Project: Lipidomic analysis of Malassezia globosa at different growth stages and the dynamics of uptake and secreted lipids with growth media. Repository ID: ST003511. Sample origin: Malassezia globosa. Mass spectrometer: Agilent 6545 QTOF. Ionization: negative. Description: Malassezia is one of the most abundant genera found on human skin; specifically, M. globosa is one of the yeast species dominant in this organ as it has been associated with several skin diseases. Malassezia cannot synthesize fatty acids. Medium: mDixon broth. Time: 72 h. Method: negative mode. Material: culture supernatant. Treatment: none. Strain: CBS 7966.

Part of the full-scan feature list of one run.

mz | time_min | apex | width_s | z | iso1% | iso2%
461.311 | 20.28 | 3.8e3 | 30 | - | - | -
103.002 | 20.38 | 3.1e3 | 22 | - | - | -
339.201 | 20.54 | 3.3e3 | 123 | - | - | -
473.313 | 20.58 | 3.7e3 | 10 | - | - | -
239.060 | 20.58 | 3.5e3 | 5 | - | - | -
313.079 | 20.58 | 2.4e3 | 4 | - | - | -
187.004 | 20.59 | 2.7e3 | 10 | - | - | -
204.997 | 20.59 | 3.4e3 | 6 | - | - | -
165.041 | 20.60 | 2.7e3 | 6 | - | - | -
461.311 | 21.08 | 3.6e3 | 38 | - | - | -
165.041 | 21.15 | 3.0e3 | 5 | - | - | -
239.060 | 21.16 | 3.0e3 | 6 | 1 | 20 | 13
313.079 | 21.16 | 2.4e3 | 6 | - | - | -
223.029 | 21.16 | 2.6e3 | 7 | - | - | -
966.001 | 21.20 | 6.3e4 | 94 | - | - | -
514.326 | 21.22 | 3.5e3 | 29 | - | - | -
515.323 | 21.27 | 4.1e3 | 39 | - | - | -
186.007 | 21.33 | 2.4e3 | 9 | - | - | -
445.319 | 21.35 | 3.5e3 | 6 | - | - | -
473.313 | 21.35 | 4.9e3 | 14 | - | - | -
204.001 | 21.35 | 2.8e3 | 5 | - | - | -
291.051 | 21.35 | 2.4e3 | 7 | - | - | -
761.600 | 21.36 | 3.8e3 | 4 | 1 | 55 | -
457.300 | 21.36 | 7.6e3 | 4 | - | - | -
657.395 | 21.36 | 7.6e3 | 4 | 1 | 42 | 13
219.049 | 21.36 | 3.9e3 | 6 | - | - | -
187.003 | 21.36 | 3.1e3 | 7 | - | - | -
204.997 | 21.37 | 5.1e3 | 7 | - | - | -
429.268 | 21.37 | 4.7e3 | 3 | 1 | 27 | -
417.323 | 21.37 | 4.6e3 | 6 | 1 | 37 | -
565.381 | 21.37 | 3.0e3 | 4 | 1 | 47 | 24
223.029 | 21.37 | 2.7e3 | 4 | 1 | 26 | -
239.060 | 21.38 | 2.7e3 | 5 | - | - | -
459.315 | 21.38 | 4.1e3 | 5 | - | - | -
239.060 | 21.69 | 3.3e3 | 6 | - | - | -
165.041 | 21.69 | 2.4e3 | 6 | - | - | -
514.326 | 21.76 | 2.7e3 | 37 | - | - | -
1530.356 | 21.82 | 2.9e3 | 4 | 1 | 70 | 51
515.323 | 21.89 | 4.3e3 | 35 | - | - | -
458.310 | 22.05 | 3.5e3 | 2 | - | - | -
290.055 | 22.05 | 2.5e3 | 6 | - | - | -
145.049 | 22.05 | 2.5e3 | 7 | - | - | -
417.324 | 22.06 | 5.7e3 | 8 | - | - | -
459.315 | 22.06 | 4.8e3 | 7 | - | - | -
115.002 | 22.06 | 2.5e3 | 5 | - | - | -
474.316 | 22.06 | 2.3e3 | 8 | 1 | 43 | -
761.600 | 22.06 | 6.1e3 | 6 | 1 | 65 | 35
219.049 | 22.06 | 4.6e3 | 7 | - | - | -
456.303 | 22.06 | 4.6e3 | 4 | - | - | -
239.060 | 22.06 | 3.8e3 | 6 | - | - | -
501.362 | 22.06 | 2.9e3 | 6 | - | - | -
428.272 | 22.06 | 2.8e3 | 4 | - | - | -
105.017 | 22.06 | 2.7e3 | 5 | - | - | -
657.395 | 22.07 | 2.1e4 | 5 | 1 | 50 | 13
445.318 | 22.07 | 3.8e3 | 7 | 1 | 46 | 61
204.000 | 22.07 | 3.0e3 | 9 | - | - | -
457.300 | 22.07 | 1.7e4 | 5 | 1 | 29 | -
429.269 | 22.07 | 1.1e4 | 5 | 1 | 31 | -
473.313 | 22.07 | 6.2e3 | 10 | - | - | -
291.052 | 22.07 | 3.3e3 | 5 | - | - | -
297.048 | 22.07 | 2.7e3 | 5 | - | - | -
233.009 | 22.07 | 2.6e3 | 11 | - | - | -
186.007 | 22.07 | 2.6e3 | 9 | - | - | -
566.382 | 22.07 | 2.4e3 | 5 | - | - | -
204.997 | 22.08 | 5.8e3 | 8 | - | - | -
223.029 | 22.08 | 3.7e3 | 5 | - | - | -
165.041 | 22.08 | 3.2e3 | 12 | 1 | 20 | -
218.053 | 22.08 | 2.6e3 | 8 | - | - | -
565.380 | 22.09 | 4.5e3 | 6 | - | - | -
187.004 | 22.09 | 3.0e3 | 10 | - | - | -
232.012 | 22.11 | 2.3e3 | 9 | - | - | -
313.079 | 22.16 | 2.5e3 | 5 | - | - | -
514.325 | 22.45 | 2.8e3 | 27 | - | - | -
515.323 | 22.58 | 3.5e3 | 30 | - | - | -
968.005 | 22.61 | 2.4e3 | 77 | 1 | 19 | -
239.060 | 22.67 | 5.4e3 | 7 | - | - | -
165.041 | 22.68 | 5.9e3 | 6 | - | - | -
1603.374 | 22.68 | 2.5e3 | 5 | 1 | 91 | 65
658.398 | 22.69 | 1.0e4 | 7 | - | - | -
445.318 | 22.69 | 4.8e3 | 12 | 1 | 38 | -
313.080 | 22.69 | 3.3e3 | 7 | - | - | -
186.007 | 22.69 | 2.5e3 | 15 | - | - | -
457.300 | 22.70 | 1.8e4 | 6 | - | - | -
145.049 | 22.70 | 2.7e3 | 3 | - | - | -
1602.374 | 22.70 | 2.4e3 | 5 | - | - | -
762.603 | 22.70 | 5.5e3 | 7 | 1 | 50 | 20
223.029 | 22.70 | 5.5e3 | 7 | - | - | -
204.001 | 22.70 | 3.8e3 | 6 | - | - | -
460.316 | 22.70 | 3.3e3 | 10 | - | - | -
297.048 | 22.70 | 3.0e3 | 5 | - | - | -
429.269 | 22.71 | 1.2e4 | 6 | 1 | 30 | 6
204.997 | 22.71 | 6.8e3 | 8 | - | - | -
219.049 | 22.71 | 6.5e3 | 9 | 1 | 9 | -
290.055 | 22.71 | 4.3e3 | 6 | - | - | -
218.053 | 22.71 | 3.6e3 | 7 | - | - | -
529.465 | 22.71 | 2.4e3 | 4 | - | - | -
458.306 | 22.72 | 5.6e3 | 6 | - | - | -
565.381 | 22.72 | 5.5e3 | 7 | 1 | 47 | 23
456.304 | 22.72 | 5.0e3 | 6 | - | - | -
291.052 | 22.72 | 4.8e3 | 8 | 1 | 19 | -
187.003 | 22.72 | 3.1e3 | 10 | - | - | -
659.401 | 22.72 | 3.0e3 | 7 | - | - | -
191.000 | 22.72 | 2.4e3 | 5 | - | - | -
761.600 | 22.72 | 8.3e3 | 7 | - | - | -
428.272 | 22.72 | 3.0e3 | 7 | - | - | -
474.316 | 22.72 | 2.5e3 | 11 | - | - | -
657.395 | 22.73 | 2.2e4 | 7 | - | - | -
417.323 | 22.73 | 6.6e3 | 10 | - | - | -
233.009 | 22.73 | 2.4e3 | 14 | - | - | -
501.363 | 22.74 | 3.8e3 | 7 | 1 | 39 | -
105.017 | 22.74 | 2.6e3 | 10 | - | - | -
459.315 | 22.74 | 6.4e3 | 9 | - | - | -
415.321 | 22.74 | 2.4e3 | 7 | - | - | -
1791.387 | 22.94 | 2.3e3 | 6 | 1 | 92 | 74
1676.392 | 22.95 | 2.7e3 | 6 | 1 | 124 | -
165.041 | 23.07 | 3.0e3 | 6 | - | - | -
515.323 | 23.14 | 3.7e3 | 29 | - | - | -
514.326 | 23.14 | 2.7e3 | 25 | - | - | -
486.313 | 23.14 | 2.2e4 | 31 | - | - | -
115.921 | 23.14 | 3.6e3 | 20 | - | - | -
488.313 | 23.15 | 1.4e4 | 29 | - | - | -
485.317 | 23.15 | 3.6e3 | 18 | - | - | -
489.314 | 23.18 | 4.0e3 | 25 | - | - | -
487.310 | 23.19 | 4.5e4 | 31 | - | - | -
459.315 | 23.24 | 6.7e3 | 10 | - | - | -
458.315 | 23.25 | 3.4e3 | 3 | - | - | -
445.318 | 23.26 | 4.0e3 | 13 | - | - | -
233.009 | 23.26 | 2.7e3 | 9 | - | - | -
566.382 | 23.26 | 2.5e3 | 7 | 1 | 51 | -
416.325 | 23.26 | 2.5e3 | 12 | - | - | -
657.395 | 23.27 | 1.9e4 | 8 | - | - | -
457.300 | 23.27 | 1.8e4 | 6 | - | - | -
762.603 | 23.27 | 6.7e3 | 8 | - | - | -
458.309 | 23.27 | 4.8e3 | 9 | - | - | -
659.401 | 23.27 | 2.6e3 | 8 | - | - | -
219.049 | 23.28 | 8.4e3 | 7 | 1 | 13 | -
290.055 | 23.28 | 5.6e3 | 6 | - | - | -
239.060 | 23.28 | 3.5e3 | 9 | - | - | -
191.001 | 23.28 | 3.3e3 | 5 | - | - | -
145.049 | 23.28 | 3.1e3 | 6 | - | - | -
565.380 | 23.28 | 4.8e3 | 8 | - | - | -
297.048 | 23.28 | 3.4e3 | 5 | - | - | -
761.600 | 23.29 | 1.1e4 | 7 | - | - | -
429.268 | 23.29 | 1.0e4 | 7 | 1 | 25 | -
204.997 | 23.29 | 7.6e3 | 8 | - | - | -
105.017 | 23.29 | 3.3e3 | 6 | - | - | -
115.001 | 23.29 | 3.0e3 | 10 | - | - | -
291.051 | 23.29 | 6.7e3 | 6 | - | - | -
456.303 | 23.29 | 4.7e3 | 6 | - | - | -
165.041 | 23.29 | 3.3e3 | 8 | - | - | -
529.464 | 23.29 | 2.3e3 | 5 | 1 | 46 | -
223.029 | 23.30 | 4.6e3 | 7 | - | - | -
763.601 | 23.30 | 3.3e3 | 7 | - | - | -
218.053 | 23.30 | 5.0e3 | 6 | - | - | -
501.362 | 23.30 | 4.3e3 | 7 | - | - | -
204.000 | 23.30 | 3.3e3 | 10 | - | - | -
428.272 | 23.30 | 3.1e3 | 7 | - | - | -
472.316 | 23.30 | 2.6e3 | 9 | - | - | -
452.296 | 23.31 | 2.4e3 | 10 | - | - | -
658.398 | 23.32 | 8.5e3 | 8 | - | - | -
453.290 | 23.32 | 2.6e3 | 11 | - | - | -
415.324 | 23.32 | 2.5e3 | 4 | - | - | -
447.315 | 23.33 | 2.7e3 | 16 | - | - | -
460.317 | 23.34 | 3.1e3 | 13 | - | - | -
417.323 | 23.34 | 6.0e3 | 10 | - | - | -
187.004 | 23.34 | 3.4e3 | 8 | - | - | -
325.185 | 23.56 | 4.4e3 | 29 | - | - | -
515.323 | 23.57 | 3.8e3 | 24 | - | - | -
514.326 | 23.72 | 2.6e3 | 26 | - | - | -
658.398 | 23.78 | 7.3e3 | 11 | - | - | -
763.603 | 23.79 | 4.0e3 | 9 | - | - | -
457.300 | 23.80 | 1.4e4 | 7 | - | - | -
204.997 | 23.80 | 7.6e3 | 9 | - | - | -
144.052 | 23.80 | 2.4e3 | 5 | - | - | -
191.001 | 23.80 | 4.3e3 | 3 | - | - | -
429.269 | 23.81 | 8.0e3 | 7 | - | - | -
218.053 | 23.81 | 5.5e3 | 6 | - | - | -
313.079 | 23.81 | 4.9e3 | 5 | - | - | -
219.049 | 23.81 | 9.7e3 | 7 | - | - | -
291.052 | 23.81 | 8.2e3 | 5 | - | - | -
145.049 | 23.81 | 4.3e3 | 5 | - | - | -
204.001 | 23.81 | 4.0e3 | 8 | - | - | -
456.303 | 23.81 | 4.0e3 | 6 | - | - | -
761.600 | 23.82 | 1.2e4 | 8 | 1 | 67 | -
165.041 | 23.82 | 7.1e3 | 4 | - | - | -
290.055 | 23.82 | 6.1e3 | 6 | - | - | -
458.313 | 23.82 | 4.0e3 | 12 | - | - | -
239.060 | 23.82 | 9.4e3 | 5 | - | - | -
223.029 | 23.82 | 7.4e3 | 9 | - | - | -
186.007 | 23.82 | 2.8e3 | 8 | - | - | -
565.380 | 23.83 | 4.9e3 | 9 | - | - | -
529.465 | 23.83 | 3.0e3 | 5 | 1 | 45 | -
233.009 | 23.83 | 2.8e3 | 10 | - | - | -
657.395 | 23.84 | 1.7e4 | 11 | - | - | -
297.048 | 23.85 | 4.4e3 | 8 | - | - | -
371.067 | 23.86 | 3.3e3 | 4 | 1 | 28 | 24
105.017 | 23.86 | 3.1e3 | 7 | - | - | -
1823.431 | 23.87 | 7.6e3 | 4 | 1 | 179 | -
461.329 | 23.90 | 2.6e3 | 38 | - | - | -
415.322 | 23.92 | 2.9e3 | 12 | - | - | -
